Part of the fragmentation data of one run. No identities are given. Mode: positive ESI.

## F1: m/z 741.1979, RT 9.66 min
mz;I
147.0401;9
149.0194;35
167.0320;29
221.0670;11
225.0248;23
239.0786;27
281.0367;34
282.0374;9
284.9966;12
299.0490;100
300.0483;30
301.0476;15
341.0083;14
344.9673;17
355.0610;21
356.0605;10
359.0199;49
360.0193;18
361.0182;9
415.0297;26
416.0316;11
429.0815;10

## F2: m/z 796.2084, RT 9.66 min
mz;I
223.0462;14
225.0264;10
237.0628;46
238.0628;24
239.0617;25
284.9961;14
286.9962;11
299.0501;28
300.0511;19
301.0465;26
355.0613;28
356.0605;32
357.0590;50
358.0589;20
359.0201;18
360.0198;18
361.0182;24
362.0181;11
373.0891;14
431.0797;15
432.0807;10
796.2086;100

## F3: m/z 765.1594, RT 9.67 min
mz;I
223.0455;5
224.0458;2
225.0256;3
281.0361;1
282.0381;1
283.0317;1
284.9981;2
286.9914;1
299.0504;6
300.0497;5
301.0458;4
355.0603;7
356.0622;6
357.0598;7
358.0607;2
359.0202;1
371.0914;3
372.0927;2
373.0883;3
431.0790;1
432.0841;2
765.1592;100

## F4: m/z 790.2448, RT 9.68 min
mz;I
167.0318;8
223.0452;19
225.0244;11
237.0625;76
238.0633;18
281.0389;18
284.9964;21
299.0487;55
300.0499;14
341.0076;18
355.0604;100
356.0615;34
357.0601;20
359.0194;46
360.0201;15
371.0921;32
372.0939;11
373.0855;8
415.0291;10
429.0818;29
430.0807;13
445.1137;8

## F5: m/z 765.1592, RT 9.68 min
mz;I
223.0458;5
224.0463;2
225.0250;2
225.0415;1
227.0225;1
281.0382;2
284.9965;2
285.9996;1
299.0496;4
300.0515;2
301.0472;3
302.0479;1
355.0604;5
356.0619;3
357.0596;4
371.0890;1
372.0938;1
373.0892;2
429.0843;1
430.0787;1
431.0836;2
765.1594;100

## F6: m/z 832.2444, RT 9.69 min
mz;I
149.0196;10
167.0327;9
221.0656;18
225.0251;16
239.0781;31
240.0784;8
281.0376;16
282.0377;6
284.9966;10
299.0491;43
300.0506;13
341.0079;7
355.0601;100
356.0605;36
357.0584;17
359.0186;18
360.0186;8
415.0311;15
416.0305;8
418.9896;7
429.0832;10
503.1056;6

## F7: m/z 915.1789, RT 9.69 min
mz;I
149.0208;1
167.0336;1
221.0676;1
223.0518;1
239.0760;1
299.0497;1
355.0599;1
356.0595;2
357.0573;2
359.0224;1
400.9766;1
416.0314;1
417.0234;1
475.9998;1
795.2070;1
796.2209;1
797.1987;1
855.2130;1
856.2048;1
857.2120;1
859.2117;1
915.1787;100

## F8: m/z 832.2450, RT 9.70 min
mz;I
147.0397;7
149.0199;12
167.0325;14
221.0664;19
225.0251;14
239.0783;36
240.0784;6
281.0367;21
284.9959;11
299.0491;49
300.0497;13
341.0075;7
344.9656;6
355.0607;100
356.0615;39
357.0587;20
359.0205;22
360.0199;7
415.0305;18
416.0328;6
429.0839;14
503.1059;7

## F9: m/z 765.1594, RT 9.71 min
mz;I
223.0474;7
224.0490;3
225.0278;4
226.0257;2
227.0251;2
281.0290;2
283.0360;3
284.9991;2
285.9985;3
299.0530;5
300.0466;4
301.0452;5
355.0611;5
356.0612;7
357.0587;6
358.0569;3
371.0941;2
372.0930;2
373.0881;3
430.0854;2
431.0867;2
765.1594;100

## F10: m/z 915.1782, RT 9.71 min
mz;I
149.0195;1
223.0515;1
225.0250;1
299.0518;1
301.0522;1
355.0620;1
356.0614;1
357.0659;1
415.0377;1
419.9864;1
476.9949;1
491.0487;1
564.0844;1
639.0901;1
855.2109;1
915.1790;100

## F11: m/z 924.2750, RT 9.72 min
mz;I
223.0453;17
225.0256;6
281.0373;10
284.9960;12
297.0687;8
299.0495;31
300.0498;8
341.0081;13
355.0605;100
356.0610;37
357.0580;21
359.0195;32
360.0204;10
361.0159;6
371.0922;52
372.0925;19
373.0876;11
429.0829;37
430.0827;16
431.0797;10
445.1147;16
446.1150;8

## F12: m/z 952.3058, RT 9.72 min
mz;I
239.0781;7
355.0605;18
356.0607;8
359.0191;8
359.0460;8
371.0916;8
429.0833;8
433.0697;37
434.0718;14
435.0695;8
467.0985;28
468.0991;12
469.0940;7
507.0925;17
508.0902;10
541.1187;100
542.1208;49
543.1176;41
544.1161;10
615.1401;21
616.1383;13
617.1384;10

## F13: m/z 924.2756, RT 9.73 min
mz;I
167.0329;6
223.0456;17
281.0373;10
284.9964;16
297.0694;7
299.0495;30
300.0498;8
341.0078;11
355.0604;100
356.0612;35
357.0588;19
359.0195;35
360.0196;10
361.0174;6
371.0927;43
372.0930;15
373.0855;9
429.0824;33
430.0837;15
431.0806;8
445.1144;13
446.1145;6

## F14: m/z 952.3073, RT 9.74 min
mz;I
239.0779;6
299.0503;9
355.0614;18
356.0613;7
359.0216;6
359.0466;10
371.0920;8
429.0831;11
430.0844;7
433.0700;39
434.0699;13
435.0675;12
467.0977;26
468.0991;11
507.0893;12
541.1186;100
542.1194;41
543.1190;35
544.1160;9
615.1385;22
616.1406;12
617.1393;7

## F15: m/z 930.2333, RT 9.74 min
mz;I
223.0456;11
284.9964;11
286.9944;7
299.0496;18
300.0505;11
301.0476;8
355.0609;49
356.0616;37
357.0585;43
358.0583;15
359.0195;16
360.0201;11
361.0188;15
371.0926;15
372.0928;15
373.0915;18
374.0908;7
429.0820;11
430.0819;14
431.0809;18
432.0807;8
930.2317;100

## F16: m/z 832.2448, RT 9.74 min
mz;I
147.0402;6
149.0190;11
167.0321;12
221.0654;17
225.0255;12
239.0783;35
240.0807;7
281.0371;20
284.9961;12
299.0491;50
300.0486;15
301.0472;8
341.0050;7
355.0599;100
356.0614;37
357.0573;16
359.0195;19
360.0219;8
415.0295;20
429.0812;13
430.0854;6
503.1042;7

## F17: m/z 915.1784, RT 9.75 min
mz;I
73.0123;3
101.0408;2
167.0329;5
221.0655;2
240.0801;4
281.0376;2
355.0577;2
356.0619;2
400.9792;2
476.9948;3
480.9624;2
597.9477;3
598.9398;2
608.9930;2
610.9974;6
611.9863;4
685.0013;2
686.0059;2
805.1294;2
856.1948;2
859.2080;2
915.1780;100

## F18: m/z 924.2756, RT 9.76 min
mz;I
223.0457;16
225.0260;6
281.0376;10
284.9960;13
297.0697;7
299.0493;28
300.0504;7
341.0079;11
355.0605;100
356.0613;34
357.0585;18
359.0193;31
360.0195;10
361.0174;6
371.0925;43
372.0930;16
373.0860;9
429.0826;32
430.0834;14
431.0812;8
445.1144;15
446.1146;6

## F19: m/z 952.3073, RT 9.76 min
mz;I
239.0781;8
299.0490;11
355.0604;24
356.0610;11
359.0208;11
359.0428;9
429.0833;11
430.0840;8
433.0696;37
434.0696;13
435.0671;8
467.0976;29
468.0978;11
469.0972;8
507.0912;15
541.1185;100
542.1195;48
543.1177;34
544.1181;10
615.1393;20
616.1398;13
617.1400;9

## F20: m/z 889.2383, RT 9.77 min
mz;I
147.0396;14
149.0197;28
167.0325;27
221.0665;29
225.0245;38
239.0777;59
240.0784;11
281.0362;18
284.9965;23
299.0490;66
300.0507;14
341.0066;30
355.0605;100
356.0608;30
357.0578;20
359.0188;92
360.0210;33
361.0188;16
415.0299;17
429.0826;49
430.0811;19
431.0818;12

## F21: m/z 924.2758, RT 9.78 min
mz;I
223.0459;17
225.0256;7
266.9845;5
281.0375;10
284.9959;15
297.0697;7
299.0492;29
300.0495;7
341.0075;11
355.0605;100
356.0609;33
357.0587;18
359.0192;33
360.0189;11
361.0184;7
371.0925;37
372.0931;13
373.0864;8
429.0822;29
430.0827;12
431.0801;7
445.1138;12

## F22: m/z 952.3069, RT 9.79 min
mz;I
237.0630;14
239.0766;5
299.0525;6
355.0605;20
359.0228;7
359.0446;9
429.0816;6
433.0697;40
434.0675;7
435.0638;8
467.0980;23
468.0995;11
469.1026;6
507.0933;10
508.0938;7
541.1185;100
542.1191;42
543.1166;24
544.1148;10
615.1392;15
616.1394;11
617.1388;8

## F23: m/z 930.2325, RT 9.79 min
mz;I
223.0466;11
284.9951;12
299.0486;18
300.0515;9
301.0478;11
355.0605;38
356.0610;32
357.0577;46
358.0598;15
359.0192;18
360.0210;12
361.0169;11
362.0199;6
371.0912;12
372.0902;13
373.0905;17
374.0928;7
429.0819;8
430.0842;12
431.0804;12
432.0819;7
930.2319;100

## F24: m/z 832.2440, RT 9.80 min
mz;I
149.0198;13
167.0324;11
221.0658;17
225.0262;13
239.0781;34
240.0788;7
281.0370;16
284.9979;10
295.0910;5
299.0493;47
300.0508;12
301.0470;7
341.0080;7
355.0605;100
356.0605;39
357.0576;20
359.0192;19
360.0198;7
415.0297;17
416.0317;8
429.0822;13
503.1038;8

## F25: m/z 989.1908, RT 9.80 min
mz;I
149.0203;2
221.0641;2
223.0455;3
239.0762;3
299.0454;2
355.0616;4
356.0609;5
357.0578;3
416.0261;4
421.9838;2
429.0767;2
431.0856;2
541.1111;3
929.2306;79
930.2321;62
931.2286;47
932.2327;31
933.2238;17
934.2300;3
935.2216;4
987.2214;3
989.2000;100

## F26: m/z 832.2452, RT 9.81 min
mz;I
147.0399;7
149.0196;12
167.0324;12
221.0664;20
225.0247;12
239.0783;37
240.0786;8
281.0366;17
282.0389;6
284.9966;12
299.0491;49
300.0497;13
301.0470;7
341.0084;7
355.0605;100
356.0614;36
357.0587;19
359.0191;19
415.0300;17
416.0315;8
429.0826;14
503.1026;9

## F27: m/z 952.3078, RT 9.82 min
mz;I
167.0311;8
237.0626;97
238.0629;16
239.0706;15
299.0517;16
355.0608;24
359.0230;13
359.0424;15
371.0884;11
415.0282;13
429.0822;9
433.0665;28
434.0687;10
467.0988;32
468.0977;19
507.0938;20
508.0913;9
541.1193;100
542.1191;46
543.1156;44
615.1375;34
616.1305;17

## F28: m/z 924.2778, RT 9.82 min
mz;I
223.0446;13
225.0249;7
281.0366;10
284.9962;10
299.0486;33
300.0504;9
301.0490;6
341.0091;9
355.0603;100
356.0623;32
357.0571;19
359.0202;32
360.0179;13
361.0200;10
371.0930;44
372.0922;18
373.0869;11
429.0829;35
430.0824;16
431.0822;11
445.1141;11
446.1137;7

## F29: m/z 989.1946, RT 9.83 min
mz;I
223.0458;5
299.0503;3
300.0464;2
301.0483;2
355.0604;7
359.0244;3
361.0209;2
373.0764;2
416.0252;3
429.0821;4
476.9953;2
507.0939;2
929.2295;41
930.2325;26
931.2299;27
932.2317;18
933.2293;11
934.1771;3
934.2178;4
935.2638;2
987.2120;3
989.1962;100

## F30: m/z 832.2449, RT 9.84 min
mz;I
147.0404;5
149.0195;12
167.0322;11
221.0665;20
225.0249;13
239.0780;34
240.0788;7
281.0368;18
284.9960;11
299.0494;46
300.0499;12
301.0472;6
341.0082;7
355.0602;100
356.0611;34
357.0585;20
359.0194;19
415.0309;17
416.0309;6
429.0831;14
430.0827;6
503.1032;7

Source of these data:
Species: Rivulariaceae (cyanobacteria)
Mass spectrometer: maXis
Run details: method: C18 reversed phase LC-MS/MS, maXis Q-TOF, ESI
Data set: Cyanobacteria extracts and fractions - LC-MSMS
